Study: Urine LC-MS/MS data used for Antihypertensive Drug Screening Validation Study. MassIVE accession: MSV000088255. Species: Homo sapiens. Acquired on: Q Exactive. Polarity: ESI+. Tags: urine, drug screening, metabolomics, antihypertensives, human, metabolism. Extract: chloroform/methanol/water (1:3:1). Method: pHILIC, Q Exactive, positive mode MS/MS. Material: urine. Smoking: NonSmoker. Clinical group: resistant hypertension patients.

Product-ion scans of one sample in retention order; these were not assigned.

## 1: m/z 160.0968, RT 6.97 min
69.033: 30
70.065: 35
86.060: 23
96.081: 7
98.060: 100
98.096: 7
100.075: 30
124.076: 15
142.086: 96
160.097: 65

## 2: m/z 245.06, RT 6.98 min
115.054: 7
133.052: 42
148.075: 100
170.060: 20
181.097: 22

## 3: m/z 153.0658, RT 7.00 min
53.039: 4
80.049: 7
84.044: 2
92.050: 24
95.013: 2
96.044: 7
108.044: 12
110.060: 17
126.056: 20
153.065: 100

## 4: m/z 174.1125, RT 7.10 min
56.050: 6
57.070: 20
72.044: 20
86.097: 8
100.039: 60
100.075: 36
128.107: 33
146.060: 11
156.101: 100
174.114: 14

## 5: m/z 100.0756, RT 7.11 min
55.054: 6
56.050: 5
58.029: 2
58.066: 3
67.042: 3
68.050: 6
72.045: 3
82.065: 10
83.073: 12
100.076: 100

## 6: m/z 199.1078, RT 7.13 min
66.034: 18
108.068: 14
109.076: 24
121.076: 58
125.071: 17
133.076: 30
135.092: 47
163.087: 54
181.097: 42
199.107: 100

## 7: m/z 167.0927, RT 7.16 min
54.034: 10
81.045: 100
85.065: 7
122.071: 27
139.098: 32
167.093: 61

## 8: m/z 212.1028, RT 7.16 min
58.066: 14
70.065: 12
72.081: 11
83.060: 21
96.068: 12
109.076: 26
123.011: 11
124.087: 100
166.097: 38
170.092: 20

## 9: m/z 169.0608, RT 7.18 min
54.034: 7
95.060: 18
96.068: 9
97.076: 15
100.075: 7
105.036: 4
123.055: 100
125.070: 15
169.060: 17

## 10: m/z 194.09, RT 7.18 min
80.050: 4
96.044: 4
110.060: 13
126.055: 17
136.039: 6
153.067: 100

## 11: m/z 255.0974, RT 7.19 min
53.039: 11
56.050: 11
81.034: 49
84.044: 100
84.081: 6
109.029: 39
126.056: 12
130.050: 81

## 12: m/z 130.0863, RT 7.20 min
58.066: 17
67.054: 7
73.028: 8
84.081: 53
94.065: 6
95.049: 7
112.076: 100
130.087: 52

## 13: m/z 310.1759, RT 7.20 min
84.045: 65
85.029: 28
91.054: 45
129.065: 12
130.050: 100
136.076: 12
147.077: 11
247.108: 6
248.091: 7
265.117: 14

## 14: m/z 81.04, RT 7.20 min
53.998: 47
54.034: 100

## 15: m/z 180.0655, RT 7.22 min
53.039: 17
56.965: 13
95.049: 6
105.033: 100

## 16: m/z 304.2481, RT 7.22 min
53.003: 5
55.055: 13
69.070: 75
85.029: 20
111.116: 100
130.065: 12
199.169: 14

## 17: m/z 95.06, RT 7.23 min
53.998: 100
54.034: 75
68.050: 9
95.060: 59

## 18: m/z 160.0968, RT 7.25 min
56.050: 6
69.033: 6
70.066: 8
86.060: 11
98.060: 25
98.096: 6
100.075: 100
101.060: 5
142.086: 31
160.097: 14

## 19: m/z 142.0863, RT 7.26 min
56.050: 8
58.065: 7
68.050: 65
72.081: 79
96.081: 65
100.076: 15
101.079: 14
114.103: 13
124.076: 6
142.086: 100

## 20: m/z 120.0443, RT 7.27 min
65.039: 70
92.050: 100
120.044: 71

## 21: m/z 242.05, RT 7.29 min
139.024: 37
152.032: 100
166.097: 8
199.145: 7
201.007: 44

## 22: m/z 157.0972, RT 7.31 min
55.018: 17
55.055: 5
56.050: 5
70.065: 15
71.049: 6
83.061: 5
98.060: 18
111.092: 27
116.071: 100
157.098: 13

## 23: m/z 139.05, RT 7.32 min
56.965: 16
66.034: 8
93.044: 36
111.055: 5
121.039: 100
139.050: 8

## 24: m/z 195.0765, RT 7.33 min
65.039: 19
92.050: 38
120.044: 100

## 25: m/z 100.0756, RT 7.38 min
55.042: 2
55.055: 9
56.050: 5
58.029: 3
67.042: 1
68.050: 6
82.065: 10
83.073: 12
83.086: 5
100.075: 100

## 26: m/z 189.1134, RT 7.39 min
64.927: 7
66.034: 49
107.060: 100
123.965: 5
148.087: 42
189.112: 86

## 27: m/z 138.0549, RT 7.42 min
65.039: 31
80.050: 6
92.050: 25
93.057: 15
94.065: 12
110.060: 100
120.044: 38
138.055: 90

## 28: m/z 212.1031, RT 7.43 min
83.061: 18
109.076: 24
124.087: 100
130.050: 14
166.097: 19
169.060: 12
170.092: 20
171.113: 12
195.076: 13
199.107: 22

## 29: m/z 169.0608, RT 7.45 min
54.034: 9
68.050: 4
81.045: 4
95.060: 19
96.068: 11
97.076: 19
123.055: 100
125.071: 21
169.060: 22

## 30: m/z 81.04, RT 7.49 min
53.998: 36
54.034: 100

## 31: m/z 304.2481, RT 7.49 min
53.003: 7
55.055: 13
69.070: 78
84.044: 8
85.029: 9
103.054: 5
111.117: 100
130.065: 72
147.076: 6
199.168: 14

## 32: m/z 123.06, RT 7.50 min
54.034: 56
95.060: 100
96.044: 17

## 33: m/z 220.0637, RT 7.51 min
56.050: 48
62.929: 5
81.057: 6
84.045: 56
88.039: 99
112.040: 9
130.050: 100
187.883: 8
196.885: 5

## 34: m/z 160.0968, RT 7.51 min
56.050: 5
68.050: 6
86.060: 12
96.081: 4
100.076: 100
101.060: 4
114.091: 4
142.086: 23
160.097: 8

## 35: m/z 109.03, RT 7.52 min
62.990: 100
65.006: 59
109.032: 33

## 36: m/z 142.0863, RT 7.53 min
56.050: 4
68.050: 71
96.081: 59
114.055: 3
142.087: 100

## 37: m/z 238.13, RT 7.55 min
64.928: 50
117.055: 18
173.867: 5
191.878: 100
214.895: 56

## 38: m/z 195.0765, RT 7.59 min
65.039: 21
68.013: 5
70.065: 7
92.050: 32
95.024: 6
112.051: 6
120.044: 100
125.072: 9
154.061: 11
195.077: 8

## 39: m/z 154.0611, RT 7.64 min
68.013: 50
69.045: 9
95.024: 67
112.050: 94
136.050: 40
154.061: 100

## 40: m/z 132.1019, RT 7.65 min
62.929: 7
70.065: 57
72.080: 36
86.060: 5
88.075: 100
101.086: 6
114.091: 30
132.103: 47

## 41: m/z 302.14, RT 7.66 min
85.029: 15
142.995: 17
162.022: 6
170.006: 13
185.028: 16
186.013: 64
188.999: 7
214.031: 17
229.054: 100
302.144: 25

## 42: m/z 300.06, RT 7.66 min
90.034: 5
99.044: 5
140.997: 18
162.022: 23
168.008: 13
183.033: 13
184.016: 66
187.002: 6
212.035: 15
227.059: 100

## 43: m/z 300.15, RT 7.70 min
140.997: 19
156.020: 7
162.022: 26
168.008: 14
183.033: 16
184.016: 69
187.002: 7
212.035: 17
227.059: 100
300.148: 25

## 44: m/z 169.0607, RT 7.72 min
54.034: 7
68.050: 5
81.045: 8
84.045: 5
95.060: 22
96.068: 21
97.076: 36
123.055: 100
125.071: 40
169.060: 29

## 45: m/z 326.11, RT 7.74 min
62.929: 6
123.053: 5
187.883: 12
189.881: 22
198.054: 5
278.813: 14
279.818: 4
281.092: 6
309.081: 19
326.113: 100

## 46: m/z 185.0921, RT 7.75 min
93.045: 19
94.053: 17
95.060: 39
107.061: 88
111.055: 40
119.060: 48
121.076: 91
149.071: 100
167.081: 79
185.091: 97

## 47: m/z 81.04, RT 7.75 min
53.998: 28
54.034: 100

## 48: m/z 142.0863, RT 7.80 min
56.050: 4
68.050: 77
96.081: 63
100.076: 7
114.055: 4
142.087: 100

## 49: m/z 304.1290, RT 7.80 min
69.070: 8
84.044: 11
103.055: 7
111.116: 11
129.066: 5
130.066: 100
147.077: 8
158.061: 4

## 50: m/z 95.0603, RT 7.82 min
53.998: 100
54.034: 91
68.050: 14
95.060: 81

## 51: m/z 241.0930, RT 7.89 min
55.029: 7
67.018: 24
82.040: 5
110.034: 25
125.108: 8
127.061: 13
128.045: 100
136.051: 5
171.114: 11

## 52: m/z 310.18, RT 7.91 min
60.081: 10
84.044: 4
85.029: 100
91.054: 5
103.055: 5
107.049: 9
121.065: 14
130.050: 5
149.059: 20
251.090: 12

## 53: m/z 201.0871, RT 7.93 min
69.034: 7
79.018: 33
96.044: 15
97.029: 18
100.075: 12
125.023: 71
184.061: 100

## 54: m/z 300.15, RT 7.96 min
99.044: 6
140.997: 19
156.020: 6
168.008: 13
183.032: 15
184.016: 68
187.004: 8
212.034: 16
227.058: 100
300.147: 29

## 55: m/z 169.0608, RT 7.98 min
54.034: 9
81.045: 11
84.044: 7
95.060: 23
96.068: 25
97.076: 39
123.055: 100
125.071: 39
169.060: 31

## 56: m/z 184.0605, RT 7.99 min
51.023: 12
69.033: 12
79.018: 66
96.044: 18
97.028: 32
125.024: 100
167.058: 4
184.061: 58

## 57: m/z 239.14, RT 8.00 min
64.927: 40
97.088: 13
105.033: 18
151.085: 43
165.137: 13
191.880: 90
193.132: 100
214.895: 16
215.899: 19
239.141: 59

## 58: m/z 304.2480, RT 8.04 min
53.002: 6
55.055: 12
69.070: 76
111.116: 100
130.066: 25
199.169: 14
263.078: 5

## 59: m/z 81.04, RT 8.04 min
53.998: 43
54.034: 100

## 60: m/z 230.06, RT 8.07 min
85.029: 26
171.065: 6
189.039: 100
